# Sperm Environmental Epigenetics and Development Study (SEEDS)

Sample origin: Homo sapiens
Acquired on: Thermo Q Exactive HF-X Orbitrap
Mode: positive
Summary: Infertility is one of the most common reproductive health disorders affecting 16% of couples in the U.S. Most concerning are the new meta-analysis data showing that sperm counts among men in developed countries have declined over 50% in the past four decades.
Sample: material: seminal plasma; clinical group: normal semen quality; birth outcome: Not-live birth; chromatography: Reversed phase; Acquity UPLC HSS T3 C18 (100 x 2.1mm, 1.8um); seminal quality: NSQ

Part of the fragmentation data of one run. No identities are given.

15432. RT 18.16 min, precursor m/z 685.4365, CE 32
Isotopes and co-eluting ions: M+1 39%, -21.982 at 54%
685.4340 (100) 184.0739 (3) 113.9383 (1) 145.0435 (1)

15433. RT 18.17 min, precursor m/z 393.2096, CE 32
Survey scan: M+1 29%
393.2061 (100) 149.0592 (2) 302.7862 (2) 349.4056 (2) 80.9479 (2) 184.0719 (1) 210.1728 (1)

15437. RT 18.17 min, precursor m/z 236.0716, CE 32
107.9617 (100) 174.0061 (77) 125.9717 (40) 176.0227 (39) 108.9592 (26) 83.9295 (21) 175.9974 (17) 106.9644 (16) 208.0483 (16) 221.9563 (16) 127.9682 (16) 119.9516 (15) 207.9685 (15) 51.9406 (15)

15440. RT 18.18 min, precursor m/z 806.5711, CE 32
184.0734 (100) 86.0965 (12) 124.9999 (8) 146.9815 (5) 806.5660 (3) 622.4911 (3) 623.4874 (2) 60.0807 (1) 104.1071 (1) 747.5008 (1) 746.4789 (1)

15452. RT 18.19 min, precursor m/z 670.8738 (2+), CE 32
264.2683 (100) 204.0869 (56) 186.0761 (43) 126.0552 (35) 138.0551 (34) 301.2137 (32) 279.9995 (29) 144.0656 (28) 279.0021 (22) 302.2182 (21) 576.5708 (20) 333.0250 (17) 265.2731 (17) 975.6102 (14)

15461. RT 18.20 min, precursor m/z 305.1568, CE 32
305.1579 (100) 220.8839 (58) 218.8682 (43) 202.8733 (38) 290.9620 (18) 219.8747 (16) 201.8661 (16) 67.9350 (14) 203.8797 (12) 234.8998 (10) 242.9049 (9) 51.9404 (7) 216.8903 (7) 221.8835 (6)

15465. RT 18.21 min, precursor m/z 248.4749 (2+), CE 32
227.4517 (100) 188.0232 (66) 159.0653 (58) 236.4583 (45) 234.0309 (39) 146.9755 (36) 147.9915 (33) 220.4434 (32) 289.9211 (31) 227.9535 (26) 233.1542 (25) 99.0443 (20) 186.0092 (20) 217.0107 (17)

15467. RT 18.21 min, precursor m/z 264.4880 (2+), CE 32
227.4516 (100) 82.0652 (58) 234.4594 (50) 236.4572 (46) 227.9518 (34) 220.4438 (22) 146.9751 (21) 234.9591 (18) 243.4642 (16) 236.9571 (15) 289.9170 (14) 229.4497 (11) 96.9381 (10) 96.0807 (9)

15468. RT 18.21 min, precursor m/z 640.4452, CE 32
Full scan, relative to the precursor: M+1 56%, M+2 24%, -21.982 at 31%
184.0267 (100) 196.0260 (68) 338.1976 (61) 214.0364 (57) 202.0381 (57) 212.0578 (52) 198.0423 (46) 182.0112 (42) 226.0737 (38) 223.0997 (37) 200.0223 (35) 216.0544 (33) 140.0009 (33) 240.0900 (31)

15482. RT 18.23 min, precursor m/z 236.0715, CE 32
107.9616 (100) 174.0062 (75) 176.0228 (34) 125.9722 (33) 108.9592 (25) 175.9984 (24) 51.9403 (21) 83.9298 (17) 106.9637 (16) 130.9432 (15) 221.9556 (15) 105.0335 (14) 193.9983 (14) 119.9511 (13)

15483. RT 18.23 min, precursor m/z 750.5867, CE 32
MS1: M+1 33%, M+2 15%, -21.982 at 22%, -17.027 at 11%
750.5861 (100) 184.0741 (1) 570.5258 (1) 203.0531 (1) 588.5273 (1) 185.0430 (1)

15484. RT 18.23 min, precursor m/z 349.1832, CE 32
349.1836 (100) 320.9599 (7) 272.9836 (7) 200.8794 (6) 302.9473 (5) 216.8726 (5) 218.8910 (4) 139.0158 (3) 338.9682 (1) 268.9898 (1) 201.8826 (1) 80.9472 (1) 231.0295 (1) 232.9009 (1)

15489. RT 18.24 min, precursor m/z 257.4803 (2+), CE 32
210.9721 (100) 180.9617 (78) 196.9555 (72) 202.8860 (54) 194.9765 (53) 218.8821 (42) 125.0263 (38) 217.8824 (38) 224.9888 (30) 80.9480 (22) 227.4526 (19) 203.8824 (19) 166.9472 (17) 199.8803 (16)

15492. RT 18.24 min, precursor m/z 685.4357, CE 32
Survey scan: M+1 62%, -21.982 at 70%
685.4333 (100) 184.0728 (3) 302.7963 (2) 336.1740 (1) 90.9771 (1) 340.0026 (1) 63.9027 (1)

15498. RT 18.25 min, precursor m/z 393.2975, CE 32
393.3025 (100) 349.4140 (19) 80.9478 (17) 236.2293 (13) 150.0615 (11) 97.0277 (10) 177.9649 (10)

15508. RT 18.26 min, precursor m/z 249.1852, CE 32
249.1861 (100) 233.1532 (9) 146.9753 (3) 227.9540 (3) 189.0070 (2) 147.9902 (2) 96.9379 (2) 209.8783 (1) 235.0144 (1) 161.0960 (1) 150.0681 (1) 132.9595 (1) 220.9487 (1) 203.0232 (1)

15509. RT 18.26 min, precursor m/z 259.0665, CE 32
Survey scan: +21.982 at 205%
215.0401 (100) 245.0509 (95) 185.0301 (29) 219.8759 (20) 218.8673 (19) 197.0303 (15) 167.0202 (13) 201.8642 (10) 201.0253 (8) 227.0480 (7) 183.0188 (6) 67.9353 (6) 220.8825 (5) 203.8828 (5)

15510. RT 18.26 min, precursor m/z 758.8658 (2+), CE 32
184.0735 (100) 125.0000 (5) 185.0766 (1) 758.8655 (1) 598.8904 (1)

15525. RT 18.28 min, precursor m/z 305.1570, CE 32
305.1579 (100) 220.8840 (65) 218.8682 (48) 202.8735 (40) 290.9624 (18) 201.8659 (17) 219.8755 (16) 203.8794 (14) 67.9350 (13) 234.8991 (10) 242.9050 (9) 51.9402 (8) 216.8903 (7) 221.8850 (6)

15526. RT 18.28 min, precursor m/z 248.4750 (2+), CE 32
227.4511 (100) 188.0209 (53) 159.0652 (52) 227.9513 (43) 236.4561 (41) 220.4437 (35) 233.1542 (32) 146.9743 (30) 234.0274 (22) 289.9206 (22) 147.9909 (20) 99.0441 (17) 189.0058 (17) 96.9375 (15)

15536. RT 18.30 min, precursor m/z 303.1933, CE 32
274.9048 (100) 218.8898 (86) 244.8891 (60) 216.8736 (59) 200.8805 (47) 232.8920 (36) 256.8933 (30) 275.8516 (29) 217.8812 (25) 257.8410 (25) 80.9477 (24) 201.8824 (22) 226.8813 (21) 199.8726 (21)

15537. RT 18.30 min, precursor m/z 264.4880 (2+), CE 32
227.4515 (100) 236.4568 (49) 234.4597 (45) 227.9519 (37) 220.4436 (22) 243.4650 (19) 146.9747 (17) 236.9557 (17) 289.9177 (15) 234.9595 (14) 229.4495 (10) 96.9373 (9) 74.9381 (8) 209.8763 (8)

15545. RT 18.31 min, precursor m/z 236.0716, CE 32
107.9619 (100) 174.0064 (75) 176.0227 (39) 125.9719 (34) 108.9588 (27) 51.9405 (19) 207.9687 (19) 83.9302 (17) 130.9437 (17) 175.9972 (16) 221.9557 (16) 127.9682 (15) 106.9441 (14) 105.0342 (14)

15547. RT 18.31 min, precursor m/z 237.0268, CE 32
108.9593 (100) 223.0636 (58) 106.9438 (46) 71.0495 (22) 222.9543 (18) 209.0338 (15) 191.0240 (15) 150.9900 (15) 126.9697 (12) 207.0672 (12) 76.9322 (11) 204.9987 (11) 148.9734 (10) 177.0031 (10)

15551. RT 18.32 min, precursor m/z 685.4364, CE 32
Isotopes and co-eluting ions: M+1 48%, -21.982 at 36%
685.4321 (100) 184.0719 (3) 317.2074 (2) 177.0395 (1) 476.5673 (1) 59.0648 (1) 70.0780 (1)

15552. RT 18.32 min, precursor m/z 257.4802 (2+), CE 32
210.9719 (100) 180.9614 (73) 196.9558 (68) 202.8849 (54) 217.8807 (48) 218.8823 (45) 125.0270 (41) 80.9486 (39) 224.9877 (36) 194.9776 (33) 227.4507 (24) 219.8791 (23) 242.9970 (20) 236.4554 (20)

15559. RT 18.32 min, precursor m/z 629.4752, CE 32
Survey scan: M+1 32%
629.4730 (100) 597.4462 (39) 331.1873 (7) 69.9372 (5) 386.7653 (3) 54.9769 (2)

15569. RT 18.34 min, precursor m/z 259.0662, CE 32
245.0509 (100) 215.0402 (95) 185.0295 (26) 218.8673 (23) 219.8744 (18) 197.0304 (15) 167.0192 (11) 227.0474 (8) 201.8665 (8) 201.0247 (8) 183.0146 (6) 67.9348 (5) 220.8820 (5) 213.0290 (5)

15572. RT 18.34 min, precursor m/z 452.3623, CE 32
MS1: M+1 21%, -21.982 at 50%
452.3631 (100) 186.0659 (5) 203.8793 (2) 202.8721 (2) 322.9481 (1) 184.0720 (1) 218.8644 (1) 301.7916 (1) 80.9473 (1) 275.9380 (1) 219.8716 (1) 304.9401 (1) 310.0795 (1)

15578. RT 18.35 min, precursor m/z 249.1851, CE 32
249.1863 (100) 233.1536 (10) 227.9526 (3) 146.9740 (3) 147.9912 (3) 96.9378 (2) 189.0090 (2) 209.8775 (2) 115.0765 (2) 217.0102 (2) 220.9446 (2) 233.2010 (1) 69.0700 (1) 218.8654 (1)

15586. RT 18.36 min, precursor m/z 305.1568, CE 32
305.1578 (100) 220.8838 (66) 218.8680 (53) 202.8734 (44) 290.9625 (21) 219.8751 (20) 201.8658 (19) 67.9349 (16) 203.8796 (14) 234.9001 (12) 242.9051 (9) 51.9403 (9) 216.8905 (7) 221.8844 (7)

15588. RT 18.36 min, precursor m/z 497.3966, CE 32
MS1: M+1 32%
497.3969 (100) 454.8972 (10) 469.9066 (3) 455.9013 (3) 302.8063 (3) 451.8903 (3) 468.9186 (3) 298.7977 (2) 304.8076 (2) 436.8825 (2) 316.8123 (2) 203.8788 (2) 289.9138 (2) 420.8660 (2)

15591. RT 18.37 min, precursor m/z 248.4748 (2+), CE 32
227.4516 (100) 159.0652 (52) 188.0247 (52) 220.4425 (49) 234.0289 (38) 147.9906 (36) 236.4585 (33) 146.9747 (31) 227.9543 (28) 189.0081 (27) 289.9182 (22) 233.1551 (22) 186.0070 (21) 229.4499 (18)

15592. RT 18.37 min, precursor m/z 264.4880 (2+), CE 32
227.4513 (100) 234.4594 (41) 236.4573 (39) 227.9519 (33) 220.4444 (20) 146.9744 (16) 234.9604 (16) 243.4659 (14) 229.4498 (13) 289.9174 (13) 236.9575 (12) 96.9377 (9) 128.9635 (8) 74.9377 (8)

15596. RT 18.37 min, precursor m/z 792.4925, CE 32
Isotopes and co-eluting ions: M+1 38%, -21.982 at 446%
184.0734 (100) 792.4917 (58) 167.9799 (55) 124.9376 (33) 185.0769 (14) 86.0964 (12) 185.9903 (12) 125.0000 (8) 226.0209 (8) 182.9798 (6) 142.9488 (5) 373.2133 (4) 749.4444 (4) 60.0809 (2)

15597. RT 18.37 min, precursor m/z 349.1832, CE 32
349.1830 (100) 320.9577 (9) 272.9827 (7) 200.8794 (5) 302.9485 (5) 218.8897 (5) 216.8720 (5) 139.0147 (1) 228.8753 (1) 201.8878 (1) 197.2504 (1) 193.1298 (1)

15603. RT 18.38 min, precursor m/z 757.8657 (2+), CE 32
184.0735 (100) 757.8635 (26) 598.8905 (21) 612.9041 (14) 594.8994 (9) 439.9164 (7) 599.9039 (6) 596.8945 (5) 124.9994 (5) 916.8516 (4) 698.5185 (4) 613.9061 (4) 584.9018 (4) 374.7299 (3)

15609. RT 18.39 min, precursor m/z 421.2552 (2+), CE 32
478.3297 (100) 184.0736 (45) 86.0964 (43) 364.1813 (29) 479.3320 (22) 163.0157 (17) 124.9999 (16) 528.3446 (13) 419.2559 (11) 190.0043 (9) 214.0412 (9) 189.0062 (8) 174.9903 (8) 363.1814 (6)

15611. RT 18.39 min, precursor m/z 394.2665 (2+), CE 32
184.0741 (100) 384.7583 (46) 86.0962 (25) 385.2589 (24) 385.7620 (23) 256.0051 (22) 349.4091 (18) 386.7951 (15) 377.7936 (13) 368.7885 (12) 365.9156 (11) 124.0564 (10) 400.2525 (10) 88.0598 (9)

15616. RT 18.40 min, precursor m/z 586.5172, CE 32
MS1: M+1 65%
586.5178 (100) 65.1646 (4) 65.1713 (2) 563.9544 (2) 428.0222 (2)

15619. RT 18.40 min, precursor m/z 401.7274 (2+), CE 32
184.0737 (100) 385.7624 (43) 385.2658 (31) 86.0962 (17) 386.2600 (16) 294.1553 (14) 293.1507 (13) 259.0015 (12) 384.7509 (10) 264.2704 (9) 300.1616 (8) 524.2802 (8) 312.2946 (7) 283.2651 (7)

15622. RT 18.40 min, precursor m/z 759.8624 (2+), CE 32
184.0734 (100) 598.8921 (32) 599.8939 (13) 439.9147 (12) 757.8626 (9) 185.0776 (8) 550.2911 (7) 486.2983 (7) 549.2953 (6) 124.9997 (6) 600.9020 (5) 548.5391 (5) 596.8950 (4) 264.2694 (4)

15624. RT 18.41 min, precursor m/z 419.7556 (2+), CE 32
361.1842 (100) 478.3311 (97) 149.0236 (65) 86.0965 (53) 71.0855 (41) 107.0491 (29) 360.1856 (27) 85.1013 (25) 163.0152 (25) 479.3295 (23) 528.3353 (17) 124.9994 (15) 184.0729 (13) 362.1788 (13)

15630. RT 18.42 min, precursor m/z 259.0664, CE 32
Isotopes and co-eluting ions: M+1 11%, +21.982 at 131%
215.0401 (100) 245.0508 (100) 185.0298 (28) 218.8677 (20) 219.8766 (18) 197.0303 (12) 167.0199 (11) 201.8637 (8) 227.0482 (8) 201.0240 (7) 220.8817 (6) 183.0152 (5) 67.9350 (5) 51.9403 (5)

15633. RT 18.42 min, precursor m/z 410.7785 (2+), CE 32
184.0735 (100) 385.7606 (44) 385.2608 (23) 386.2616 (17) 259.0022 (12) 86.0963 (11) 394.7651 (11) 279.1362 (9) 293.1524 (8) 294.1585 (8) 280.1414 (8) 384.7539 (7) 401.7726 (6) 125.0001 (5)

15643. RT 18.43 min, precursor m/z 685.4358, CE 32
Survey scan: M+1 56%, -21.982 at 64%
685.4327 (100) 184.0719 (3) 317.2075 (1) 169.1944 (1) 86.0967 (1) 399.1496 (1) 80.0299 (1)

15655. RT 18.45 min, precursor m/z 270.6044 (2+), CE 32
200.8981 (100) 214.9134 (85) 216.8858 (58) 218.8901 (54) 224.9492 (46) 228.9389 (46) 110.9571 (39) 198.8801 (37) 199.8901 (36) 201.8958 (36) 242.9616 (30) 217.8925 (29) 320.9996 (22) 241.9643 (20)

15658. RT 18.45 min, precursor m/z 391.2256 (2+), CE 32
149.0234 (100) 282.9392 (41) 300.9462 (31) 376.9255 (23) 144.9955 (19) 229.9417 (17) 498.1647 (15) 167.0355 (15) 228.9416 (13) 266.2829 (12) 57.0705 (10) 271.1029 (10) 266.9813 (9) 293.3035 (9)

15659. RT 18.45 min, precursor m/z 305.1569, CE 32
305.1579 (100) 220.8838 (66) 218.8680 (50) 202.8732 (41) 290.9633 (19) 201.8655 (19) 219.8747 (18) 203.8794 (14) 67.9351 (13) 234.8995 (11) 242.9051 (9) 51.9403 (8) 216.8906 (7) 221.8844 (6)

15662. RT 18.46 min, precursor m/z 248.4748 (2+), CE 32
227.4516 (100) 159.0666 (51) 220.4447 (46) 227.9520 (46) 236.4575 (46) 188.0227 (42) 146.9747 (39) 289.9211 (33) 96.9376 (26) 233.1552 (24) 229.4481 (20) 220.9438 (18) 236.9561 (18) 147.9918 (18)

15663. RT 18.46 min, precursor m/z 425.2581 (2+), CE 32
184.0736 (100) 464.3498 (50) 86.0965 (28) 104.1072 (13) 365.1971 (12) 124.9997 (11) 71.0857 (10) 465.3574 (9) 85.1009 (6) 140.9848 (6) 155.9627 (5) 185.0783 (4) 386.1662 (4) 157.0162 (3)

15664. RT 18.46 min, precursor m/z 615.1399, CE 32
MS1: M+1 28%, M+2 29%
615.1379 (100) 95.0844 (5) 540.6036 (5) 119.0879 (4)

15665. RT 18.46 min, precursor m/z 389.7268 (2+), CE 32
495.1534 (100) 359.1635 (89) 292.2985 (73) 358.1715 (47) 494.1620 (31) 69.0700 (28) 269.6043 (24) 266.2827 (22) 496.1611 (21) 346.9279 (19) 81.0702 (17) 357.1573 (16) 95.0854 (14) 213.9572 (13)

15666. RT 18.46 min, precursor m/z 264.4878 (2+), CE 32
227.4515 (100) 236.4570 (46) 234.4595 (44) 227.9523 (37) 220.4442 (24) 146.9747 (20) 236.9575 (18) 243.4644 (16) 234.9604 (16) 289.9167 (15) 229.4490 (12) 96.9375 (10) 128.9648 (9) 220.9444 (7)

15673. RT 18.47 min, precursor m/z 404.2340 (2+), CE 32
57.0702 (100) 71.0858 (90) 81.0699 (80) 67.0544 (71) 93.0700 (70) 95.0854 (70) 124.0164 (69) 79.0543 (66) 216.9550 (62) 254.9721 (59) 85.1014 (59) 121.1013 (59) 198.9442 (52) 91.0542 (46)

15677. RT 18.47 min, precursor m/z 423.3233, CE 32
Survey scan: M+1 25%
423.3241 (100) 383.1706 (2) 86.0958 (2) 104.1067 (1) 57.0701 (1) 71.0855 (1) 302.7749 (1) 382.1754 (1) 184.0752 (1) 93.8936 (1) 178.9787 (1) 74.0967 (1)

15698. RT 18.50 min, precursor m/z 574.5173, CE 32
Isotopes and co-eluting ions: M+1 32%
574.5184 (100) 63.8307 (3) 63.8392 (1) 302.8152 (1)

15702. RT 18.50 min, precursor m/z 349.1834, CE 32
349.1830 (100) 320.9609 (9) 272.9824 (8) 302.9479 (6) 200.8786 (5) 218.8895 (5) 216.8740 (5) 139.0152 (2) 80.9479 (2) 302.8026 (1) 338.9622 (1) 232.9064 (1) 303.9458 (1) 220.8846 (1)

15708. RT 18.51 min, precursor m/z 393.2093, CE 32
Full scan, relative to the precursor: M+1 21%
393.2059 (100) 266.9842 (2) 334.7859 (2) 80.9479 (2) 149.0610 (2) 237.7456 (1) 81.9440 (1)

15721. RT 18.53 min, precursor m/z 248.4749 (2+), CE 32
227.4506 (100) 220.4437 (51) 188.0210 (50) 159.0654 (47) 236.4561 (45) 146.9750 (38) 234.0274 (32) 147.9910 (26) 189.0052 (25) 233.1547 (25) 186.0079 (24) 227.9531 (24) 99.0440 (22) 229.4500 (21)
